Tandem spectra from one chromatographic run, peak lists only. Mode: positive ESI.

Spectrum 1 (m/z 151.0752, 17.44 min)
82.0145,54
86.9933,64
87.0047,147
89.0603,995
100.0249,254
105.0036,109
107.0496,33
110.0091,120
118.0352,71
123.0143,32
128.0195,840
146.0300,156
151.0756,999

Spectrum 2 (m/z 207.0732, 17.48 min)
56.9656,341
59.0500,63
73.0655,318
80.9485,50
89.0602,75
151.0754,115
175.0517,383
184.0571,999
193.0624,85
201.0905,42

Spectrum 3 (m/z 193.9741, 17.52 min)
58.0659,266
59.0500,367
60.0532,182
64.0166,64
66.0716,41
84.0118,54
101.0600,107
107.9598,87
108.9613,366
111.9686,108
129.9795,51
130.0170,444
135.0443,728
141.9705,232
142.9783,223
148.0270,85
152.9466,454
156.9576,61
170.9584,433
170.9732,999

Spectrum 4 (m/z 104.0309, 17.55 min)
58.0659,879
60.0816,76
60.9585,302
61.0404,39
62.0607,57
69.0342,176
81.0149,269
86.0606,330
87.0447,999
90.0202,136

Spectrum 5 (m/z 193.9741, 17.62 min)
51.0165,45
58.0659,264
59.0499,478
60.0533,117
82.9338,50
101.0602,244
108.9614,344
111.9690,90
130.0168,451
135.0444,583
141.9707,356
142.9777,159
148.0275,96
152.9475,501
153.0337,55
160.8515,51
170.9585,576
170.9734,999

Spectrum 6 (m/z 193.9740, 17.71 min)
57.8889,37
58.0659,235
59.0500,434
60.0533,201
62.9433,44
64.0164,57
101.0602,200
107.9603,49
108.9614,311
111.9684,172
112.0057,52
130.0170,534
135.0444,669
141.9706,264
142.9784,254
152.9466,466
170.9584,517
170.9733,999

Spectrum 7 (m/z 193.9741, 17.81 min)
58.0659,175
59.0499,301
60.0532,57
73.9225,36
82.9338,44
88.9507,38
101.0600,220
107.0500,50
108.9615,333
111.9686,97
125.9647,49
129.9788,44
130.0170,446
135.0441,518
141.9706,272
142.9785,280
148.0275,42
152.9476,343
170.9582,416
170.9734,999

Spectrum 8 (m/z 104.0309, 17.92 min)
58.0659,999
60.0817,74
60.9585,276
62.0608,55
69.0342,165
73.0655,44
81.0149,195
86.0606,301
87.0447,895
90.0202,118

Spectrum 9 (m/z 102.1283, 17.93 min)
56.9656,999
61.0404,103
70.0133,210
74.0971,70
79.0185,848
85.0291,31
88.0237,408
102.1282,691

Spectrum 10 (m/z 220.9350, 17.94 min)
59.0499,103
87.0447,181
90.9772,999
101.0603,48

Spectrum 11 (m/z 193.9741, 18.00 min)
58.0660,93
59.0501,339
60.0533,211
101.0602,173
107.9602,83
108.9613,295
111.9688,196
115.0757,50
130.0172,559
135.0443,617
141.9702,316
142.9785,230
148.0281,95
152.9473,441
170.9585,424
170.9733,999
188.1955,40

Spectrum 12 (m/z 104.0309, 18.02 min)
58.0659,999
60.0815,62
60.9585,334
62.0609,54
69.0342,184
72.0098,60
73.0654,50
81.0150,279
86.0606,311
87.0447,988
90.0202,126

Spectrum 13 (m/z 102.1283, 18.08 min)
56.9656,999
61.0404,96
70.0132,198
74.0970,64
79.0185,774
85.0290,43
88.0237,368
102.1282,643

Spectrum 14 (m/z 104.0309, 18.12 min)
58.0660,911
60.0816,88
60.9585,197
61.0404,43
62.0609,48
69.0343,182
81.0150,176
86.0608,351
87.0447,999
90.0201,85

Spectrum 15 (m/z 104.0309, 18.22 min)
58.0659,957
60.0816,53
60.9585,332
61.0404,45
62.0609,50
69.0342,183
81.0150,280
86.0607,300
87.0447,999
90.0203,116

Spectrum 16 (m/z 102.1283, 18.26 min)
56.9656,999
61.0404,113
70.0132,166
74.0972,77
79.0185,826
85.0290,44
88.0238,361
102.1282,756

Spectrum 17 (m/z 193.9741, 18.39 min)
53.9402,33
58.0659,153
59.0499,441
60.0534,63
64.0163,62
69.8788,37
82.9338,52
101.0602,199
108.9615,272
111.9688,94
125.9644,49
130.0172,447
135.0442,676
141.9705,208
142.9781,232
148.0276,76
152.9472,398
153.1265,45
170.9586,434
170.9733,999

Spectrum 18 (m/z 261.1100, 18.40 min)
86.0972,64
87.1003,42
112.0760,57
113.0794,42
145.0288,43
146.0318,48
175.0392,479
176.0426,999
261.1091,456

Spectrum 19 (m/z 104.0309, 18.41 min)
58.0659,924
60.0815,73
60.9585,261
62.0609,55
69.0342,184
81.0150,232
86.0607,380
87.0447,999
90.0203,118

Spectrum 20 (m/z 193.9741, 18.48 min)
58.0660,214
59.0499,335
60.0534,95
64.0164,68
82.9338,45
101.0603,180
107.9600,60
108.9614,223
111.9688,162
112.0061,53
125.9644,48
127.0406,40
130.0170,434
135.0442,618
141.9708,235
142.9785,150
148.0277,57
152.9473,336
170.9585,493
170.9735,999

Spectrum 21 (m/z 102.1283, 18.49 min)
56.9656,999
61.0405,153
70.0133,212
74.0971,99
79.0185,814
85.0290,81
88.0238,386
102.1283,765

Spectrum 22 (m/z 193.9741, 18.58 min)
58.0660,248
59.0500,452
60.0533,102
64.0165,51
101.0602,187
103.0759,45
107.9606,63
108.9617,263
111.9690,96
115.9761,51
130.0170,296
135.0444,640
141.9705,199
142.9788,187
152.9475,366
170.9585,420
170.9736,999
176.1067,49

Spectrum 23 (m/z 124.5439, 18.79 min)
60.9585,189
72.0097,212
81.0150,999
82.0657,121
90.0202,462

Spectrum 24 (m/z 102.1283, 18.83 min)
56.9656,999
61.0404,144
70.0133,184
74.0243,34
74.0608,39
74.0972,101
79.0185,871
85.0293,53
88.0237,373
102.1282,771

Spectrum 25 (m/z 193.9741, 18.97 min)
58.0660,208
59.0500,450
60.0532,183
64.0164,84
101.0600,108
107.9601,67
108.9615,422
111.9689,217
125.9644,62
129.9471,57
130.0169,439
135.0442,776
141.9707,304
142.9784,341
148.0274,107
152.9476,511
153.0323,50
153.1270,60
154.8117,54
156.9573,77
170.9586,562
170.9733,999

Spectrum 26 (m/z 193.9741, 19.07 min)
57.8988,41
58.0659,260
59.0500,418
60.0532,183
64.0166,45
82.9340,45
101.0602,280
107.9602,98
108.9615,292
111.9688,98
112.0064,44
118.9555,58
129.9793,98
130.0171,597
135.0441,644
138.1292,46
141.9702,242
142.9786,219
148.0278,52
152.9472,418
170.9584,545
170.9735,999

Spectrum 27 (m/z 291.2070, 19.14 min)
82.0657,999
214.1228,546
246.1489,273

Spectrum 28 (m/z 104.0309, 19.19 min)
58.0659,943
60.0816,79
60.9585,298
62.0608,57
69.0342,192
72.0097,43
81.0149,261
86.0606,341
87.0447,999
90.0202,84

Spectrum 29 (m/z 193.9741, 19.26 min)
58.0659,284
59.0499,540
60.0533,239
64.0165,61
82.9339,58
101.0600,218
107.9604,76
108.9615,371
111.9686,84
112.0065,51
129.9798,68
130.0168,438
133.0066,39
135.0442,715
141.9707,354
141.9801,48
142.9783,294
148.0276,60
152.9474,338
170.9584,479
170.9732,999

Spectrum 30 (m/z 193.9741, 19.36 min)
55.0699,45
58.0659,300
59.0500,486
60.0532,102
101.0601,270
107.9600,65
108.9617,318
129.9792,54
130.0168,383
135.0443,730
141.9706,369
142.9786,331
148.0278,105
152.9472,473
156.9570,54
170.9584,568
170.9733,999

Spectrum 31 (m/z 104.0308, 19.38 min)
58.0659,962
60.0816,72
60.9585,180
62.0609,60
69.0342,183
81.0150,169
86.0607,330
87.0447,999
90.0202,122

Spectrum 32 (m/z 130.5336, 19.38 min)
77.9994,166
84.0450,80
87.0046,999
96.0098,66
110.0204,36
113.9640,282

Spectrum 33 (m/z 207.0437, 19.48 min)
72.9378,52
73.0655,55
90.9482,49
108.9586,47
135.0443,39
152.0195,133
161.0248,208
166.0170,93
170.0301,112
175.0224,999
184.0277,508

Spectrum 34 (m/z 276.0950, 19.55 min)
109.0652,46
110.0686,37
135.0443,917
136.0476,981
159.0442,477
160.0476,999
226.0583,50
230.0891,38
240.0741,32
244.0688,100
258.0844,66
276.0951,618

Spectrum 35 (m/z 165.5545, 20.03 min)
56.9657,429
59.0501,43
80.9484,37
91.0550,145
98.0593,31
120.0814,71
141.0698,34
141.9785,60
142.9673,159
142.9783,45
145.0410,116
154.0464,999
155.0849,34

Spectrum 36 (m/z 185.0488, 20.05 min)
72.9378,87
84.9603,466
90.9483,51
102.9707,55
114.0917,57
114.9567,64
115.9643,40
116.9723,36
117.9801,164
125.9865,119
132.9669,31
135.0169,70
143.9970,140
144.0219,234
153.0273,999
161.9697,59
162.0076,34
162.0326,444

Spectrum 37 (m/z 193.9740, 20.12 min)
58.0659,253
59.0499,416
60.0533,214
64.0166,44
78.0520,43
87.0448,47
101.0600,293
108.9616,422
129.9792,88
130.0169,556
135.0442,720
141.9705,303
142.9785,118
145.8721,44
148.0271,80
152.9475,342
152.9622,48
170.9587,549
170.9732,999

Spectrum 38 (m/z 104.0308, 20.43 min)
58.0659,949
60.0816,75
60.9585,222
62.0607,51
69.0342,197
72.0098,48
81.0149,214
86.0607,350
87.0446,999
90.0204,78

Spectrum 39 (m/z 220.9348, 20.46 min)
59.0500,117
87.0447,150
90.9772,999
101.0598,42

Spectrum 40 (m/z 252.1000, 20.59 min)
59.0500,32
80.9485,81
97.9919,30
101.0603,124
116.0020,9
120.0424,9
196.0607,175
224.0919,266
252.0995,999

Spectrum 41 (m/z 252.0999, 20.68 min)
59.0500,171
80.9485,427
87.0446,21
97.9920,130
101.0602,593
116.0022,52
187.9865,69
196.0609,224
224.0918,348
228.9645,21
235.1200,21
252.0993,999

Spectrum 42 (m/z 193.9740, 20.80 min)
58.0658,264
59.0499,512
60.0530,59
64.0164,81
73.9258,51
79.1049,48
101.0601,211
108.9615,240
111.9686,104
112.0062,59
118.0952,61
129.9787,172
130.0167,689
135.0444,734
141.9706,313
142.9781,346
148.0273,125
151.9482,75
152.9474,474
170.9581,727
170.9732,999
177.0551,50

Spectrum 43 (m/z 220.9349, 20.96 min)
59.0498,121
87.0447,204
90.9772,999
101.0602,50

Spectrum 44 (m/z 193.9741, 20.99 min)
58.0659,362
59.0499,747
60.0533,224
101.0601,246
108.9615,447
111.9690,121
112.0063,67
116.8548,51
129.9796,88
130.0170,509
135.0443,961
141.9707,266
142.9783,207
148.0279,215
152.9471,545
155.9758,90
170.9584,543
170.9733,999

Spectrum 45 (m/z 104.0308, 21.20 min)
58.0659,803
60.0815,79
60.9585,199
61.0405,36
62.0609,58
69.0343,162
73.0656,34
81.0149,143
86.0607,309
87.0447,999
90.0202,64

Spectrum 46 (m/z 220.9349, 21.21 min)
59.0499,130
87.0447,186
90.9772,999
101.0599,46

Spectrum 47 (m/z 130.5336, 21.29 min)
77.9994,161
84.0450,66
87.0046,999
96.0098,65
99.0142,32
110.0204,34
113.9640,274

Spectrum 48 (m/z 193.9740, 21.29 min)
58.0659,146
59.0499,498
60.0533,161
64.0166,78
101.0602,209
108.9614,294
111.9689,161
129.9791,72
130.0168,341
135.0443,653
141.9706,241
142.9784,177
152.9473,383
153.0330,44
158.8233,45
170.9587,363
170.9734,999

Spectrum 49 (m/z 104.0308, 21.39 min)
58.0659,886
60.0816,110
60.9585,177
61.0405,53
62.0607,64
69.0342,170
73.0654,43
81.0149,142
86.0606,337
87.0447,999
90.0202,83

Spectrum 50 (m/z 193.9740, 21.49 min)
58.0659,235
59.0499,701
60.0533,132
64.0163,80
65.0712,55
82.9340,52
101.0601,301
108.9613,282
111.9684,194
112.0063,79
130.0169,534
135.0440,940
141.9704,398
142.9782,278
148.0271,84
152.9474,578
170.9581,712
170.9732,999

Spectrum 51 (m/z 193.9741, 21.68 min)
58.0660,217
59.0500,323
60.0533,210
64.0164,45
96.0968,50
101.0601,189
107.9597,65
108.9616,301
111.9686,68
130.0169,442
135.0444,650
141.9704,255
142.9780,216
148.0275,153
152.9473,423
170.9582,518
170.9731,999

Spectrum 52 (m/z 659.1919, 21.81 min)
98.9758,49
133.9914,34
152.0020,96
170.0126,107
179.9969,42
194.0126,266
198.0076,60
207.0331,43
212.0231,347
230.0335,35
284.0595,81
326.0700,36
372.0757,999

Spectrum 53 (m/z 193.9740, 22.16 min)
58.0659,277
59.0499,470
60.0531,94
64.0166,59
101.0599,276
107.9605,111
108.9614,295
111.0798,55
111.9686,73
112.9110,44
119.0684,49
125.9645,81
129.9790,68
130.0170,544
135.0442,548
141.9704,250
142.9780,194
147.8652,43
148.0276,107
152.9474,499
170.9580,602
170.9731,999

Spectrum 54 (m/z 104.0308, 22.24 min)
58.0659,854
60.0816,79
60.9585,153
62.0609,76
69.0342,169
81.0150,180
86.0607,309
87.0447,999
90.0202,85

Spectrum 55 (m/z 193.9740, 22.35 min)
58.0658,261
59.0499,659
60.0533,202
64.0167,60
80.9764,45
101.0602,243
107.9600,69
108.9615,304
129.0214,49
130.0168,671
135.0441,818
141.9704,258
142.9787,334
145.0274,46
148.0275,79
152.9474,358
153.0334,48
155.9733,52
170.9583,587
170.9734,999

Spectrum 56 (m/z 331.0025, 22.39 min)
98.9847,999
174.9923,110
176.9893,236
252.9972,102
254.9944,48

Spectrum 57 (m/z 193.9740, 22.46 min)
55.0318,54
58.0659,252
59.0500,999
60.0532,317
101.0602,400
108.9615,443
112.0059,74
129.9791,77
130.0168,588
135.0442,631
141.9704,299
141.9805,68
142.9788,86
148.0272,82
152.9471,763
153.0330,87
170.9583,626
170.9733,823
193.9730,74

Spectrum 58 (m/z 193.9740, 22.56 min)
58.0658,283
59.0499,621
60.0533,272
63.0860,49
101.0602,287
108.9614,347
111.9692,87
112.0064,60
130.0168,623
135.0441,713
139.0310,54
141.9707,267
142.9787,225
148.0272,109
152.9479,452
155.9749,58
170.9584,545
170.9732,999

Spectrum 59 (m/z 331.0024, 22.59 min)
98.9847,999
174.9922,120
176.9892,250
252.9971,105
254.9940,46

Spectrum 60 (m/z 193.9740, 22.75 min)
56.0132,43
58.0658,192
59.0500,544
60.0533,224
72.9255,45
101.0601,284
108.9617,342
111.9688,81
125.9644,90
130.0170,591
135.0443,799
135.1178,63
137.9319,48
141.9706,263
142.9784,126
148.0281,62
152.9469,420
153.0323,83
170.9585,529
170.9734,999

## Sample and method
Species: Piper methysticum
Instrument: Q Exactive
Material: leaf
Strain: Issa
Dataset: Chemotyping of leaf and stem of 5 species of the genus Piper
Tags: piper
